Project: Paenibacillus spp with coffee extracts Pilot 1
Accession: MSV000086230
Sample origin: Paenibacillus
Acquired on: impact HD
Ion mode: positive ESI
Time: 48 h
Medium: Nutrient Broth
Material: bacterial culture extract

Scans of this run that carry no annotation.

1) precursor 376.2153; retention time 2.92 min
strong (>30%): 120.0545 229.1382
medium (5-30%): 70.0318 86.0656 110.0437 121.0578 132.0555 159.0692 169.1122 183.1293 188.0511 217.1165 230.1416 263.1246

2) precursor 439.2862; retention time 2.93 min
strong (>30%): 70.0317 183.1294 211.1266 229.1387 326.1974
medium (5-30%): 86.0656 98.0308 116.0439 120.0543 126.0291 184.1325 212.1298 230.1416 327.2010

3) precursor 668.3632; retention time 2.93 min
strong (>30%): 212.0858 229.1388 440.2452
medium (5-30%): 70.0317 167.0604 183.1294 184.0883 195.0579 201.1053 230.1422 244.1140 309.1351 427.2491 441.2485

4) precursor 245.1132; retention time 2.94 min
strong (>30%): 120.0545 154.0511
medium (5-30%): 70.0318 86.0657 98.0309 103.0254 121.0587 153.0435 155.0540 172.0914 217.1158
weak (<5%): 111.9993 131.0245 137.0460

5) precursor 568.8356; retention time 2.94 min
strong (>30%): 230.0976
medium (5-30%): 70.0319 129.0770 133.0359 213.0696 226.1025 229.1390 231.1003 326.1972 339.1935 468.2415 469.2439
weak (<5%): 86.0655 243.1218

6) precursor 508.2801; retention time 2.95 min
strong (>30%): 70.0317 120.0545 136.0514 155.0592 183.1297 217.1166 229.1387 233.1128 244.1509 252.1201 261.1096 337.2143 365.2103
medium (5-30%): 245.1133

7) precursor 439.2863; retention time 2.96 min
strong (>30%): 183.1293 211.1265 229.1385
medium (5-30%): 70.0318 86.0656 116.0438 184.1326 212.1295 230.1416 324.2173 326.1972
weak (<5%): 98.0308 120.0541 126.0293

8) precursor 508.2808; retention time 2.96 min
strong (>30%): 70.0319 120.0546 136.0512 155.0591 183.1294 217.1167 229.1386 233.1127 244.1506 337.2141 365.2101
medium (5-30%): 245.1133 252.1198 261.1095

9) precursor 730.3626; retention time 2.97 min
strong (>30%): 244.1505 730.3616
medium (5-30%): 70.0319 120.0548 129.0768 147.0892 183.1290 217.1165 226.1387 244.1152 245.1133 245.1536 340.1223 488.2827

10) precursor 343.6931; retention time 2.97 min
strong (>30%): 70.0317 169.0873 197.0849 214.1125 229.1385
medium (5-30%): 112.0595 120.0545 127.0610 155.0589 157.0866 186.1155 215.1148 217.1162 311.1712

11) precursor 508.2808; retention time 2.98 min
strong (>30%): 70.0316 120.0543 136.0511 155.0589 183.1294 217.1163 229.1384 233.1123 244.1503 252.1199 261.1091 337.2138 365.2098
medium (5-30%): 245.1130

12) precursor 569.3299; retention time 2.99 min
strong (>30%): 231.0813
medium (5-30%): 70.0316 129.0772 136.0510 217.1160 226.1025 229.1385 230.0973 232.0851 265.1045 326.1971 337.2135 339.1934 468.2406

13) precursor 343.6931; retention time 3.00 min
strong (>30%): 70.0316 112.0594 169.0871 197.0845 214.1127 229.1384
medium (5-30%): 110.0437 120.0546 127.0613 155.0589 157.0857 186.1152 217.1165 311.1721

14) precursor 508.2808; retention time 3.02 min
strong (>30%): 70.0317 86.0653 120.0545 129.0771 136.0511 155.0590 183.1295 211.1267 217.1166 229.1383 244.1507 326.1969 337.2142 365.2093

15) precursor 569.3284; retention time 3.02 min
strong (>30%): 215.1219 229.1386 231.0813 243.1186
medium (5-30%): 70.0318 136.0513 183.1295 211.1266 217.1162 244.1502 265.1045 326.1970 337.2143 360.1837

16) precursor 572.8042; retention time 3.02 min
strong (>30%): 215.1218 229.1384 243.1187 360.1837
medium (5-30%): 70.0318 86.0656 120.0547 136.0510 183.1298 217.1164 231.0813 244.1502 263.1258 265.1044

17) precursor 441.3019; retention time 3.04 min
strong (>30%): 70.0319 86.0658 120.0544 136.0512 169.1122 183.1297 211.1266 229.1385
medium (5-30%): 110.0440 129.0772 197.1100 245.1709 326.1969 342.2295

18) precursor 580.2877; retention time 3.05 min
strong (>30%): 86.0655 120.0544 129.0771 268.1269 433.2134 580.2870
medium (5-30%): 70.0319 136.0515 155.0591 181.0774 183.1299 209.0746 251.0997 286.1389

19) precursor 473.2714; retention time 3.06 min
strong (>30%): 217.1164 229.1384
medium (5-30%): 70.0317 86.0657 120.0543 127.0614 155.0590 183.1293 218.1197 230.1417 245.1131
weak (<5%): 129.0767 167.0606 263.1260

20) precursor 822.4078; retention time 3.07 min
strong (>30%): 169.1125 197.1098 263.1255 326.1610 560.2703 588.3010
medium (5-30%): 166.0650 229.1387 244.1148 327.1638 332.1505 397.2010 532.2739 589.3049

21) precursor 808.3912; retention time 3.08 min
strong (>30%): 120.0541 129.0770 166.0647 169.1122 197.1093 229.1382 263.1258 318.1335 326.1614 518.2587 546.2529 588.3012
medium (5-30%): 136.0511 244.1146

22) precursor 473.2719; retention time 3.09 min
strong (>30%): 217.1165 229.1384
medium (5-30%): 70.0318 86.0654 120.0544 129.0767 167.0606 183.1291 201.1051 218.1199 230.1414 245.1139 263.1252
weak (<5%): 110.0436

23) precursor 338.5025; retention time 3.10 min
strong (>30%): 110.0436 129.0768 244.1507
medium (5-30%): 70.0318 84.0493 86.0660 120.0544 130.0607 147.0898 217.1159 226.1117 226.1385 266.1468 313.1752

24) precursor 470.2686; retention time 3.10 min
strong (>30%): 229.1386
medium (5-30%): 70.0317 86.0657 120.0543 183.1291 217.1166 230.1419 245.1133 263.1254
weak (<5%): 129.0768 155.0586 167.0608 201.1047 376.2154

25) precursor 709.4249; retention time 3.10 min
strong (>30%): 86.0653 120.0541 129.0769 155.0594 169.1124 183.1295 197.1099 229.1385 254.1352 360.1834 385.2368 427.2489 442.2600 709.4253

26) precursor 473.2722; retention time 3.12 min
strong (>30%): 70.0316 120.0540 183.1291 217.1161 229.1383
medium (5-30%): 86.0658 129.0767 169.1127 197.1094 201.1049 211.1257 230.1411 245.1135 263.1256

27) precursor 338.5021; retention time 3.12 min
strong (>30%): 110.0435 120.0542 244.1500
medium (5-30%): 70.0318 84.0498 86.0651 129.0769 130.0606 141.0784 147.0901 211.0905 217.1149 226.1384 266.1475

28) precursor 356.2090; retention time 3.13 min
strong (>30%): 86.0655 197.1096
medium (5-30%): 70.0320 84.0135 84.0495 87.0693 110.0436 120.0544 129.0406 129.0766 132.0762 170.0406 195.1295 198.1143

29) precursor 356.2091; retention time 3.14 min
strong (>30%): 84.0129 86.0656 197.1098
medium (5-30%): 70.0319 84.0499 87.0690 110.0437 120.0540 129.0409 129.0764 130.0406 132.0768 155.0579 195.1297

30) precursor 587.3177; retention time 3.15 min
strong (>30%): 70.0317 86.0657 120.0539 183.1294 211.1265 212.0860 217.1163 229.1381
medium (5-30%): 129.0767 136.0512 155.0590 171.0553 331.1661 342.2297
